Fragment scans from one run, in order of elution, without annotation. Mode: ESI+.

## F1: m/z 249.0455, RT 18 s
98.9751 (3), 101.0083 (6), 105.0034 (2), 116.9858 (2), 119.0188 (13), 129.0031 (55), 131.0188 (9), 143.0188 (43), 147.0137 (100), 153.0031 (4), 155.0188 (37), 159.0137 (28), 161.0293 (27), 167.0190 (4), 170.0292 (2), 171.0137 (15), 173.0293 (33), 177.0240 (18), 183.0137 (5), 185.0293 (8), 189.0242 (50), 191.0401 (4), 201.0245 (3), 203.0397 (3), 207.0348 (5), 219.0348 (4), 221.0506 (8), 231.0348 (4), 249.0454 (46)

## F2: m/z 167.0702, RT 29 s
104.0575 (4), 110.0349 (3), 120.0807 (14), 121.0841 (100), 132.0524 (4), 167.0704 (15)

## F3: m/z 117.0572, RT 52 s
55.9348 (28), 56.9654 (16), 57.9353 (79), 58.0656 (30), 59.0733 (36), 71.0688 (33), 71.9296 (15), 72.9373 (59), 74.9381 (13), 75.9356 (43), 76.9332 (30), 80.9450 (26), 82.0175 (21), 90.9474 (23), 91.0227 (19), 93.9463 (33), 97.0076 (100), 98.9841 (21), 109.0407 (19), 111.9568 (15), 117.0571 (47)

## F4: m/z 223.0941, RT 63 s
59.0135 (6), 74.9127 (8), 120.0804 (9), 223.0944 (100)

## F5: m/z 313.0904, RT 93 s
50.9568 (5), 70.0652 (10), 81.0338 (6), 151.0389 (100)

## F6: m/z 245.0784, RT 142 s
86.0604 (2), 86.0965 (100), 121.0646 (3), 126.0664 (2), 132.1019 (3), 135.1721 (2), 144.1100 (4), 227.0845 (7), 245.0787 (14)

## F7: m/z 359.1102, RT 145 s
86.0964 (10), 162.0286 (18), 197.1167 (5), 359.1098 (100)

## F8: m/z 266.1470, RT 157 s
81.8883 (7), 150.0661 (10), 176.0789 (8), 188.1152 (7), 194.0894 (11), 212.1150 (6), 248.1385 (22), 266.1461 (100)

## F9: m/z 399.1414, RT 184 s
53.0038 (6), 70.0654 (9), 94.0498 (5), 195.0761 (6), 202.0599 (23), 253.9507 (7), 399.1425 (100)

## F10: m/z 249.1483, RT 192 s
81.0700 (6), 85.0648 (6), 95.0855 (6), 99.0441 (9), 105.0699 (6), 107.0854 (7), 109.0646 (7), 111.0803 (10), 119.0854 (8), 121.0646 (10), 123.0804 (11), 125.0597 (7), 127.0756 (6), 131.0854 (7), 133.1014 (6), 135.0801 (8), 139.0752 (7), 145.1013 (7), 147.0802 (5), 147.1168 (5), 149.0958 (8), 157.1008 (5), 161.0955 (5), 163.1113 (12), 167.1065 (5), 171.1167 (13), 173.0960 (6), 185.1324 (6), 189.0907 (5), 189.1272 (30), 191.1064 (26), 203.1427 (5), 207.1378 (13), 213.1268 (10), 231.1377 (23), 249.1468 (100)

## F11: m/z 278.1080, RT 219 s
78.1058 (2), 105.0697 (6), 114.1294 (2), 120.0801 (3), 232.1694 (7), 234.1852 (7), 237.0926 (3), 260.1663 (5), 260.2011 (5), 267.2122 (2), 278.1078 (100)

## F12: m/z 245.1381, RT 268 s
55.0547 (25), 57.0339 (17), 67.0546 (13), 69.0335 (7), 69.0698 (6), 79.0544 (12), 81.0699 (12), 83.0856 (28), 91.0540 (4), 93.0694 (9), 95.0850 (6), 97.1012 (93), 105.0696 (4), 107.0855 (24), 109.1007 (5), 111.0800 (4), 121.0641 (7), 125.0960 (100), 135.0800 (10), 143.0849 (5), 143.1060 (5), 145.1004 (6), 151.0747 (6), 153.0911 (9), 157.1004 (5), 159.1159 (6), 171.1005 (14), 175.0376 (5), 185.1310 (8), 187.1471 (4), 189.1119 (70), 199.1467 (6), 227.1260 (6), 227.1440 (4), 227.1776 (5), 245.1367 (71)

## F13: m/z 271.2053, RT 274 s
67.0545 (4), 69.0701 (4), 79.0542 (4), 81.0699 (11), 83.0857 (5), 93.0698 (7), 95.0853 (12), 105.0696 (6), 107.0853 (7), 109.1011 (5), 119.0854 (6), 121.1009 (7), 123.0802 (6), 129.0700 (4), 133.1009 (7), 135.1168 (5), 143.0855 (7), 145.1011 (9), 147.1163 (7), 149.1321 (4), 157.1012 (7), 159.1167 (11), 161.0961 (31), 163.1113 (7), 171.1166 (11), 175.1119 (13), 177.1275 (12), 183.1165 (4), 185.1318 (5), 189.1270 (4), 197.1321 (7), 211.0757 (4), 211.1483 (6), 235.1483 (4), 253.1949 (75), 271.2074 (100)

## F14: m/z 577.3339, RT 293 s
63.9508 (4), 70.0654 (10), 81.0702 (5), 81.0890 (4), 95.0493 (5), 107.0858 (5), 112.0866 (6), 143.0854 (7), 145.1008 (7), 148.0038 (10), 159.1169 (5), 178.1558 (4), 188.0702 (7), 201.1268 (11), 203.0533 (5), 254.9970 (5), 312.0584 (4), 321.1689 (10), 337.2515 (7), 379.2166 (5), 390.4609 (5), 461.2492 (6), 525.5260 (5), 577.3344 (100)

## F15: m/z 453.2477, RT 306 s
55.0547 (9), 67.0545 (6), 69.0342 (3), 69.0703 (4), 79.0543 (11), 81.0700 (8), 83.0496 (2), 83.0856 (14), 93.0698 (14), 95.0855 (15), 97.0652 (3), 97.1012 (30), 99.0445 (3), 107.0494 (3), 107.0855 (21), 109.1014 (3), 111.0807 (2), 117.0699 (3), 119.0857 (8), 121.0652 (3), 121.1011 (10), 125.0960 (32), 133.1014 (2), 135.0805 (5), 135.1168 (38), 139.0757 (2), 143.1070 (2), 145.1011 (20), 153.0910 (3), 163.1117 (62), 171.1015 (3), 181.1222 (14), 189.1122 (16), 209.1160 (4), 227.1277 (100), 453.2447 (65)

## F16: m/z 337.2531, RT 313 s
81.0701 (8), 93.0700 (5), 95.0855 (13), 105.0700 (6), 107.0855 (11), 109.1012 (7), 119.0855 (9), 121.1012 (8), 131.0854 (5), 133.1010 (6), 143.0856 (10), 145.1012 (13), 147.1169 (6), 157.1013 (8), 159.1168 (9), 169.1013 (5), 171.1166 (8), 181.1012 (5), 195.1168 (5), 197.1324 (7), 199.1481 (10), 209.1325 (17), 211.1482 (11), 213.1635 (11), 223.1484 (9), 225.1639 (13), 227.1432 (9), 227.1782 (5), 229.1590 (8), 237.1638 (13), 255.1742 (29), 263.1794 (7), 281.1901 (10), 309.2574 (15), 319.2426 (44), 337.2552 (100)

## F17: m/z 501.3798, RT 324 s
70.0655 (100), 112.0869 (74), 390.3009 (5), 501.3806 (11)

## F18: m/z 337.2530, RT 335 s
81.0700 (7), 93.0700 (6), 95.0856 (9), 105.0701 (5), 107.0855 (9), 109.1012 (7), 119.0856 (7), 121.1011 (10), 123.0805 (3), 133.1011 (6), 135.1169 (5), 145.1012 (8), 147.1168 (5), 157.1013 (7), 159.1169 (10), 161.1323 (3), 171.1170 (6), 173.1327 (6), 175.1481 (4), 185.1326 (4), 199.1483 (5), 209.1328 (7), 211.1482 (5), 213.1638 (14), 223.1483 (4), 225.1641 (4), 227.1441 (8), 227.1793 (19), 229.1588 (5), 241.1586 (5), 255.1750 (5), 267.2105 (3), 279.2109 (5), 281.1898 (4), 319.2430 (19), 337.2493 (100)

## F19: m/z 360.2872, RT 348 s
67.0545 (4), 81.0700 (12), 82.0732 (8), 93.0699 (5), 95.0855 (11), 96.0889 (11), 106.0732 (5), 107.0853 (6), 108.0888 (8), 109.1011 (9), 110.1043 (8), 120.0887 (5), 121.1011 (5), 122.1044 (7), 133.1013 (5), 134.1044 (6), 135.1167 (6), 136.1201 (10), 137.1235 (5), 147.1167 (5), 148.1201 (8), 149.1342 (4), 150.1363 (8), 162.1360 (9), 176.1518 (5), 216.1828 (7), 217.1863 (6), 223.1603 (6), 249.1759 (8), 250.1776 (6), 263.1913 (6), 264.1937 (5), 277.2069 (5), 278.2091 (5), 342.2776 (4), 360.2884 (100)

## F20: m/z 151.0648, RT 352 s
95.0491 (2), 96.0524 (1), 105.0335 (26), 106.0368 (21), 107.0391 (38), 151.0652 (100)

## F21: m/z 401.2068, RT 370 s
67.0548 (2), 69.0703 (2), 81.0700 (3), 83.0858 (3), 93.0701 (3), 95.0857 (4), 107.0854 (3), 109.1013 (4), 121.1009 (2), 133.1010 (3), 135.1171 (2), 147.1168 (2), 159.1172 (2), 173.1326 (2), 271.0711 (2), 282.2791 (100), 345.1440 (4), 383.3309 (4), 401.2063 (23)

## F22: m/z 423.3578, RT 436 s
57.0703 (2), 134.9838 (5), 152.9946 (24), 162.9789 (25), 180.9894 (100), 199.0000 (4), 237.0521 (12), 293.1147 (3), 311.1249 (4)

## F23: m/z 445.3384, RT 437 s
177.0286 (19), 179.0677 (80), 202.9718 (5), 213.0283 (3), 231.0397 (8), 233.0911 (5), 241.0233 (2), 259.0340 (76), 277.0444 (6), 287.1015 (21), 289.1175 (4), 315.0965 (97), 316.0989 (2), 333.1069 (29), 343.1643 (33), 345.1798 (7), 371.1592 (28), 389.1696 (100), 390.1736 (4), 445.3391 (59)

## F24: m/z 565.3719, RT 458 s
67.0598 (6), 67.9918 (6), 81.0701 (8), 211.0941 (14), 290.9311 (7), 321.2397 (14), 377.2644 (10), 565.3682 (100)

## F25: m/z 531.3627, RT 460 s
87.0433 (3), 95.0859 (4), 163.1134 (4), 233.1149 (100), 235.1307 (11), 303.2298 (5), 319.2249 (22), 321.2399 (34), 339.2516 (9)

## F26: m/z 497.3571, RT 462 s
55.0547 (4), 57.0703 (6), 67.0545 (4), 81.0699 (11), 89.0599 (12), 95.0853 (7), 97.1010 (9), 107.0856 (7), 109.1014 (6), 133.0860 (5), 179.7940 (5), 497.3610 (100)

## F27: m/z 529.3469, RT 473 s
62.9323 (2), 81.0700 (3), 107.0854 (3), 107.8880 (3), 233.1147 (25), 269.0279 (3), 319.1856 (5), 319.2239 (100), 340.4057 (3), 386.7409 (3), 529.3525 (58)

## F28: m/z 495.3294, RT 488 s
57.0703 (62), 93.0697 (58), 95.0493 (51), 95.0857 (81), 97.1015 (45), 109.1010 (48), 139.1001 (35), 183.0632 (100), 194.1467 (47), 306.7344 (41), 324.3918 (44), 417.1942 (44)

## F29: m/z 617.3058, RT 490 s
64.0239 (4), 167.0675 (25), 177.0285 (22), 179.0672 (58), 195.0624 (21), 251.1274 (5), 259.0340 (61), 260.8945 (6), 269.1357 (83), 275.0294 (31), 287.1018 (10), 315.0963 (81), 319.1876 (19), 331.0920 (17), 333.1084 (10), 338.1473 (6), 351.1411 (7), 389.1695 (25), 515.2393 (10), 543.2346 (9), 593.9336 (6), 617.3060 (100)

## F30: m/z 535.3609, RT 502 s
57.0704 (6), 64.9591 (4), 72.0280 (4), 89.0600 (4), 113.1460 (4), 114.9512 (4), 151.1754 (4), 195.0996 (10), 197.0787 (9), 200.2259 (4), 211.0948 (15), 325.2721 (5), 335.2183 (9), 356.1960 (4), 466.8534 (5), 535.3569 (100)

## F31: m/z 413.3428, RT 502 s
55.0547 (13), 57.0704 (11), 69.0702 (25), 71.0859 (12), 81.0698 (35), 83.0855 (14), 95.0856 (46), 97.0648 (20), 97.1010 (10), 107.0854 (23), 109.1014 (56), 111.0803 (30), 119.0855 (38), 121.1013 (26), 123.1169 (19), 133.1010 (20), 135.1170 (18), 137.0956 (23), 145.1010 (14), 147.1171 (23), 149.1326 (14), 159.1171 (13), 161.1321 (17), 163.1479 (11), 169.1013 (11), 171.1171 (22), 173.1330 (11), 189.1639 (11), 199.1484 (10), 203.1778 (10), 285.2575 (10), 287.2360 (14), 295.2419 (9), 377.3215 (34), 395.3303 (100), 413.3450 (50)

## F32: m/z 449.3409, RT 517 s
95.0858 (35), 107.0855 (6), 109.1016 (12), 119.0858 (11), 145.1009 (16), 155.0062 (6), 161.1329 (8), 166.9078 (6), 173.1325 (7), 175.1481 (18), 178.0261 (8), 187.1480 (100), 189.1629 (8), 201.1637 (28), 215.1792 (11), 253.7583 (7), 381.3480 (7), 414.6578 (7)

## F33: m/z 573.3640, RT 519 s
55.0428 (5), 87.9340 (6), 165.0181 (13), 183.0284 (12), 211.0237 (12), 257.0291 (100), 257.7653 (7)

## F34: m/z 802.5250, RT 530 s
91.8645 (7), 148.0039 (100), 152.1695 (8), 201.8193 (7), 385.3833 (6), 486.2632 (29), 504.2759 (17)

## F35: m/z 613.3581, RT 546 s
57.0700 (5), 61.9468 (5), 179.0339 (28), 205.0123 (7), 220.0300 (7), 223.0237 (12), 225.0389 (43), 251.0182 (11), 259.1575 (7), 269.0294 (16), 297.0238 (100), 315.0348 (43), 357.1998 (12), 396.6992 (7), 548.1014 (7), 607.7372 (7)

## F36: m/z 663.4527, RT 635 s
57.0704 (24), 66.0322 (3), 66.9450 (3), 114.0154 (4), 123.1030 (4), 132.0909 (4), 327.0773 (35), 383.1401 (64), 424.4373 (4), 439.2030 (70), 484.1414 (4), 495.2653 (100), 528.1802 (4), 551.3281 (38), 577.9481 (4), 607.3901 (15)

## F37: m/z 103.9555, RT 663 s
60.0812 (4), 62.9295 (100)

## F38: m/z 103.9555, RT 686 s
62.9295 (100)

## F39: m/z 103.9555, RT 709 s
58.0657 (2), 60.0812 (16), 62.9295 (100)

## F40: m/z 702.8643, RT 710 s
90.9767 (51), 158.9641 (60), 226.9515 (100), 294.9388 (4), 362.9258 (12)

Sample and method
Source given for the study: environmental samples
Mass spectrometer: Q Exactive
Preparation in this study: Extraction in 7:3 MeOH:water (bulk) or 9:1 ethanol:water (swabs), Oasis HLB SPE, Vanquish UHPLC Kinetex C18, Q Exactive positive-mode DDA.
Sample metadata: method: C18 reversed-phase, positive mode, Q Exactive DDA
Project: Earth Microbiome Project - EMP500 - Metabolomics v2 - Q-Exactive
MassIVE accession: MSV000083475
